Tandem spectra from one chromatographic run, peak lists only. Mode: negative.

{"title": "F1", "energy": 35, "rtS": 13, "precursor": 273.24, "mz": [144.84,168.46,170.31,180.53,184.28,186.34,204.22,208.30,208.83,212.38,224.14,228.16,232.57,252.34], "intensity": [24,39,16,20,27,29,51,100,25,31,39,45,49,45]}

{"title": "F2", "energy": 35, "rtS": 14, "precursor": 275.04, "mz": [118.26,126.32,144.36,158.25,166.26,170.36,190.34,190.94,210.34,212.44,226.44,232.48,234.57,254.29], "intensity": [21,15,16,15,23,33,25,19,44,16,56,35,16,100]}

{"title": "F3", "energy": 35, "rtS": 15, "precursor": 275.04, "mz": [142.30,162.18,170.31,171.01,178.59,190.37,206.66,210.53,211.98,214.37,232.15,232.78,234.33,254.45], "intensity": [39,39,100,49,9,55,14,43,16,46,11,14,30,100]}

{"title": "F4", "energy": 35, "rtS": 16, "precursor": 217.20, "mz": [112.18,128.48,132.29,148.11,152.36,156.37,157.09,166.43,170.47,172.41,176.48,188.51,196.34,198.34], "intensity": [22,38,34,29,60,75,20,33,52,32,47,39,100,35]}

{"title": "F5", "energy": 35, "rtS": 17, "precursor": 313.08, "mz": [134.12,138.21,164.24,180.33,188.35,208.43,228.34,232.48,245.07,252.25,272.42,276.23,292.43,294.33], "intensity": [23,23,22,20,20,31,33,22,29,22,100,72,42,34]}

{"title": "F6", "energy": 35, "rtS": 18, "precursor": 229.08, "mz": [116.39,136.08,140.31,160.41,164.52,166.44,172.47,180.51,182.43,184.30,184.74,188.43,208.22,210.08], "intensity": [13,26,38,57,54,24,18,73,91,29,12,100,85,38]}

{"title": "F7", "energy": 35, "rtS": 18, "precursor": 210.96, "mz": [112.12,116.36,142.33,148.50,154.20,162.13,164.55,166.30,170.56,172.37,182.49,183.26,190.32,192.82], "intensity": [18,11,30,8,30,33,12,70,66,71,24,7,100,21]}

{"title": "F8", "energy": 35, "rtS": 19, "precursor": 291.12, "mz": [134.21,142.30,166.22,182.28,186.50,206.29,208.41,210.60,226.46,230.39,234.32,239.89,250.39,270.35], "intensity": [11,11,16,16,100,39,29,27,25,33,24,14,22,49]}

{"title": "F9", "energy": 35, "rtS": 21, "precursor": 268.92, "mz": [116.20,158.64,160.45,164.41,184.35,188.26,204.46,208.27,220.23,224.34,228.45,229.44,248.41,250.53], "intensity": [23,13,25,66,22,18,19,44,19,17,84,15,100,18]}

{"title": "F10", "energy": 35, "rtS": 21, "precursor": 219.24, "mz": [154.24,156.28,171.39,172.47,198.37], "intensity": [9,13,5,100,11]}

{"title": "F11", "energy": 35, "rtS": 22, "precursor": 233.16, "mz": [144.52,156.19,164.49,166.48,186.49,196.15,204.48,212.23,214.28], "intensity": [11,7,5,5,30,6,4,7,100]}

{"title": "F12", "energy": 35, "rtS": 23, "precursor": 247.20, "mz": [130.47,140.04,142.50,146.52,162.58,176.54,178.33,182.35,198.35,200.42,206.51,226.34,228.41,247.52], "intensity": [11,17,18,22,17,29,17,20,30,100,41,66,15,31]}

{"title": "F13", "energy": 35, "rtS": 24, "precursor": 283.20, "mz": [156.17,158.47,178.23,180.27,192.40,194.30,198.26,200.31,202.30,214.41,216.34,222.43,242.34,262.53], "intensity": [19,13,19,34,17,31,41,17,12,15,42,42,64,100]}

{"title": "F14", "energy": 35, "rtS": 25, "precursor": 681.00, "mz": [342.42,354.64,386.32,408.42,428.34,450.46,456.40,472.51,476.50,496.51,536.59,556.57,580.76,660.51], "intensity": [63,67,77,98,60,53,51,100,56,56,53,53,98,72]}

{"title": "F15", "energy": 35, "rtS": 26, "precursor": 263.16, "mz": [156.37,174.46,178.34,182.28,194.39,196.60,198.35,202.45,214.42,216.50,222.37,223.34,242.37,244.13], "intensity": [11,18,24,19,30,17,16,39,22,12,72,16,100,18]}

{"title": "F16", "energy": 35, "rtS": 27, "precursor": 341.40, "mz": [214.34,216.40,217.13,236.24,236.76,238.41,256.57,280.19,294.43,296.45,300.35,313.59,320.43,341.39], "intensity": [25,47,19,45,22,69,27,21,41,17,87,19,100,60]}

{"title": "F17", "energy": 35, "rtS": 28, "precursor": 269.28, "mz": [116.28,154.54,160.41,164.29,180.42,182.04,184.52,188.55,210.45,220.49,228.17,240.23,248.43,250.52], "intensity": [63,10,10,100,14,12,27,14,16,18,51,11,73,15]}

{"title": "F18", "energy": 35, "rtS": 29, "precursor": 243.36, "mz": [100.33,128.51,144.55,158.30,178.28,180.58,181.59,182.29,184.92,193.99,202.26,222.22,224.40,243.43], "intensity": [7,16,7,34,12,82,7,7,14,22,19,100,19,28]}

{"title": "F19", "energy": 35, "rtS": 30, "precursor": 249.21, "mz": [118.03,131.06,160.56,164.38,165.12,180.49,185.64,187.94,204.46,208.40,220.32,228.33,230.25,249.44], "intensity": [11,9,16,20,23,30,26,5,18,38,36,100,7,36]}

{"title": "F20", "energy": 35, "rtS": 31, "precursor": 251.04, "mz": [122.37,126.36,146.38,154.29,166.44,178.31,178.96,182.37,186.22,190.39,210.27,214.66,222.39,230.28], "intensity": [26,26,60,31,37,20,34,86,29,49,64,81,44,100]}

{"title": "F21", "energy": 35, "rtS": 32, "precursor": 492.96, "mz": [302.39,308.50,318.47,324.59,328.45,340.44,348.37,372.38,388.71,408.45,412.45,432.34,452.39,472.58], "intensity": [40,100,35,29,43,41,55,38,33,29,48,63,56,47]}

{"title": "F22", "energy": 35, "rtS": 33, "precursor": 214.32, "mz": [155.43,156.29], "intensity": [100,16]}

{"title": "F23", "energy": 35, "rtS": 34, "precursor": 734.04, "mz": [330.23,356.72,370.29,380.32,386.40,461.40,483.66,489.40,494.52,509.49,549.51,653.86,673.55,733.76], "intensity": [35,45,35,47,47,35,47,100,47,35,43,76,61,90]}

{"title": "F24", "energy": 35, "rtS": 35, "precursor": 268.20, "mz": [155.29,171.52,172.07,200.66,203.52,224.19], "intensity": [45,100,53,10,7,16]}

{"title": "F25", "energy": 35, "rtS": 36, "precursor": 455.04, "mz": [302.25,310.49,326.40,330.28,354.46,366.57,374.39,394.39,396.29,414.36,418.19,426.22,434.42,436.33], "intensity": [26,100,22,85,39,22,56,80,28,80,29,32,92,31]}

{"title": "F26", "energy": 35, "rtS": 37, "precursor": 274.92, "mz": [140.47,167.15,170.38,171.10,186.46,210.29,214.24,226.02,230.54,232.83,234.28,246.70,254.35,256.33], "intensity": [52,26,94,12,12,27,48,29,65,46,40,15,100,54]}

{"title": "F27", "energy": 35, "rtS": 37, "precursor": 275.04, "mz": [116.14,142.36,146.38,158.33,170.28,186.23,190.39,202.20,208.13,214.29,230.31,232.42,234.29,254.39], "intensity": [12,17,52,43,68,25,65,28,22,26,29,51,67,100]}

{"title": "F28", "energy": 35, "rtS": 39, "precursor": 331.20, "mz": [116.29,186.34,206.37,216.23,220.20,226.44,228.55,234.34,246.44,266.40,290.28,292.22,310.41,312.47], "intensity": [9,15,20,46,9,14,10,31,22,12,16,11,100,29]}

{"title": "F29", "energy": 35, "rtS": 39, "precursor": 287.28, "mz": [112.22,116.38,132.39,164.07,182.48,202.43,206.34,222.69,226.16,232.32,233.23,240.70,246.48,266.37], "intensity": [16,23,100,7,9,7,7,14,8,72,26,12,18,21]}

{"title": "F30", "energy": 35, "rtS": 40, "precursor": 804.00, "mz": [321.63,381.33,438.42,447.28,466.87,467.45,479.40,481.32,517.71,574.63,712.53,723.46,783.96,804.23], "intensity": [42,17,11,14,17,17,100,11,44,50,22,25,42,50]}

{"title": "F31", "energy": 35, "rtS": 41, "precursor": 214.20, "mz": [155.35,156.19,214.52], "intensity": [100,12,24]}

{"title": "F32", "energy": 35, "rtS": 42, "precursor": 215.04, "mz": [154.23,155.33,156.40,157.43,194.37], "intensity": [6,44,100,10,15]}

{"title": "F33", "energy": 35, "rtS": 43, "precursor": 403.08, "mz": [190.20,218.31,232.42,298.32,302.41,314.38,316.42,318.40,322.46,338.43,342.38,362.53,382.45,384.59], "intensity": [20,17,50,100,39,28,39,30,38,23,96,90,90,51]}

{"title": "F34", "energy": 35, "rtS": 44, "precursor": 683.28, "mz": [348.48,386.03,390.38,398.38,408.29,412.48,430.43,434.32,438.41,442.46,478.36,538.47,602.53,662.57], "intensity": [47,59,63,55,63,58,70,49,100,47,63,57,84,54]}

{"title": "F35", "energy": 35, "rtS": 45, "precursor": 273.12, "mz": [128.05,138.34,142.33,162.53,164.53,168.30,170.39,188.52,204.33,208.27,226.20,228.45,232.33,252.39], "intensity": [20,13,14,27,15,10,59,15,36,57,33,15,100,86]}

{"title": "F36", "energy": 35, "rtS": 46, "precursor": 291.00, "mz": [166.21,186.36,194.25,202.36,206.31,208.20,210.47,222.28,226.39,230.39,231.04,234.29,250.53,270.47], "intensity": [31,86,14,22,53,69,27,13,44,39,15,14,24,100]}

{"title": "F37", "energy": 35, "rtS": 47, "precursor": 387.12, "mz": [168.72,213.61,238.46,258.40,262.51,280.48,282.67,300.52,302.51,306.42,326.40,346.41,348.49,366.48], "intensity": [39,21,26,24,21,35,54,31,46,72,75,61,29,100]}

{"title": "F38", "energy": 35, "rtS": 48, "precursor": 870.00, "mz": [346.26,374.58,382.47,388.47,438.29,460.47,462.57,521.49,571.47,637.50,685.71,849.72,852.24,869.66], "intensity": [17,17,25,25,50,25,25,25,25,83,25,100,67,75]}

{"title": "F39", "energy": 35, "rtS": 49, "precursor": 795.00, "mz": [298.30,390.44,396.44,418.42,428.39,452.40,496.80,498.57,526.56,546.57,552.84,590.65,610.58,794.82], "intensity": [49,31,30,36,38,33,30,26,39,28,34,46,38,100]}

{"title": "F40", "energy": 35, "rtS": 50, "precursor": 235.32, "mz": [128.64,150.27,154.30,166.34,170.37,171.44,186.15,189.29,194.46,206.73,214.54,215.16,216.23,235.25], "intensity": [14,35,17,22,36,54,15,19,28,17,100,14,20,18]}

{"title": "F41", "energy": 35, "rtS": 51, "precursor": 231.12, "mz": [116.43,124.22,132.15,140.39,146.38,156.22,166.29,168.19,170.34,182.31,184.17,186.25,190.39,210.37], "intensity": [25,9,36,20,16,11,14,11,20,39,53,12,39,100]}

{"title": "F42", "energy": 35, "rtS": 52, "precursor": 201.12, "mz": [110.35,138.50,156.45,157.40,160.44,180.32,201.36], "intensity": [8,13,100,11,15,8,47]}

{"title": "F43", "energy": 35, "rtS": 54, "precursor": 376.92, "mz": [222.51,232.31,250.56,292.34,296.51,308.37,312.47,316.37,328.59,332.55,336.43,338.20,356.40,358.29], "intensity": [15,14,13,19,19,15,27,61,22,13,89,18,100,32]}

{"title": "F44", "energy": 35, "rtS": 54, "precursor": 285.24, "mz": [132.12,136.20,156.26,160.46,178.49,180.46,200.27,202.18,216.26,220.96,236.60,244.22,264.31,265.04], "intensity": [31,24,22,22,44,20,40,28,26,21,26,91,100,58]}

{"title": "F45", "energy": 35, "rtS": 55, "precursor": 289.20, "mz": [134.22,164.33,196.49,200.25,204.56,209.11,214.30,228.27,232.22,232.91,234.38,240.23,248.35,268.59], "intensity": [19,53,12,32,17,19,44,39,100,15,53,10,43,18]}

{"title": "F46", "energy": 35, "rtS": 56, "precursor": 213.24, "mz": [128.56,142.08,144.32,164.40,168.47,172.37,192.34,193.42,194.58,197.36,213.45], "intensity": [8,13,8,5,19,13,47,7,6,100,30]}

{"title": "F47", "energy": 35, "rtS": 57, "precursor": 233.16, "mz": [130.20,134.20,142.38,144.55,186.48,192.34,204.46,214.27,233.27], "intensity": [5,6,5,7,16,9,9,100,17]}

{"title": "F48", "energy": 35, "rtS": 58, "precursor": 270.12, "mz": [123.22,161.07,165.27,167.20,171.66,185.78,198.17,208.62,223.19,225.39,229.17,249.43,251.22,270.32], "intensity": [25,50,33,39,33,56,19,33,39,56,58,100,44,56]}

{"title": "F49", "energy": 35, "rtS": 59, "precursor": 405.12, "mz": [171.43,185.52,204.38,248.46,276.24,300.38,304.56,318.37,320.42,324.44,344.52,364.33,376.32,384.41], "intensity": [28,28,24,21,31,47,24,44,48,42,63,75,24,100]}

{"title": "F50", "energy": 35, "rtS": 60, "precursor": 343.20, "mz": [128.26,158.14,168.96,198.32,214.49,234.45,238.51,258.55,282.44,296.59,302.43,314.28,322.41,324.43], "intensity": [23,12,13,13,36,24,20,21,66,16,91,14,100,48]}

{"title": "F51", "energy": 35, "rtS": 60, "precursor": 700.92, "mz": [352.56,354.32,368.28,396.30,402.48,426.47,430.32,448.43,458.64,476.56,498.41,534.58,556.53,700.66], "intensity": [40,35,24,29,24,33,24,24,52,36,24,40,25,100]}

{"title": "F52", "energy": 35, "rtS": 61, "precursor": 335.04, "mz": [166.25,190.18,206.50,210.24,226.30,230.35,232.11,250.44,253.86,266.50,270.42,294.27,314.48,316.46], "intensity": [13,13,35,39,13,39,24,13,25,27,24,41,100,44]}

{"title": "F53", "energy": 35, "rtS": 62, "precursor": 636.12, "mz": [305.07,316.67,326.41,363.33,365.49,387.10,397.44,407.40,408.39,461.37,467.46,575.62,595.62,615.59], "intensity": [34,49,36,55,45,89,51,45,34,47,34,77,66,100]}

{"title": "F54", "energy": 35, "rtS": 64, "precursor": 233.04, "mz": [132.21,192.28,196.20,214.27,233.28], "intensity": [9,9,11,100,11]}

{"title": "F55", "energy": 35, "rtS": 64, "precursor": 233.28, "mz": [136.02,186.26,212.41,214.29,215.16], "intensity": [7,9,17,100,5]}

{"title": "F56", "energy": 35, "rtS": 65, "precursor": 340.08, "mz": [163.48,166.27,177.31,215.16,219.55,234.98,243.26,277.13,279.44,299.50,311.30,319.28,319.85,321.35], "intensity": [51,73,12,35,14,20,43,12,35,49,24,27,22,100]}

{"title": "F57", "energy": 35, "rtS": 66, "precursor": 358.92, "mz": [170.52,184.34,230.21,234.40,250.32,254.45,274.32,294.21,298.32,312.46,318.42,330.39,338.35,340.43], "intensity": [11,15,17,14,13,70,11,22,75,14,59,12,100,13]}

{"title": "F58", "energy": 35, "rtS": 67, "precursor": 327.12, "mz": [153.06,182.39,198.33,222.32,224.39,238.23,242.31,246.49,266.31,280.69,286.37,306.49,307.67,308.35], "intensity": [10,15,10,17,16,10,49,11,32,12,15,100,11,25]}

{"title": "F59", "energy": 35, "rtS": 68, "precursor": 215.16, "mz": [155.45,156.36,196.30,215.36], "intensity": [58,100,23,52]}

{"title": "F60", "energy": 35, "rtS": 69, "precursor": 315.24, "mz": [186.46,190.39,204.57,210.29,212.47,230.24,234.46,246.46,254.32,268.60,270.10,274.17,294.29,296.56], "intensity": [44,27,32,70,41,36,35,28,44,53,42,63,100,34]}

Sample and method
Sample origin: Mus musculus
MS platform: ABI Sciex 5500 QTrap
Time: embryonic day 18.5
Genotype: wild type
Material: embryonic eye lens
Method: EMS with IDA, negative mode, C18
Sample: chromatography: Reversed phase; Thermo Accucore C18 (100 x 4.6mm, 2um); sample source: Eye lens tissue
Dataset: Deficiency in glutathione peroxidase 4 (GPX4) results in abnormal lens development and newborn cataract
Repository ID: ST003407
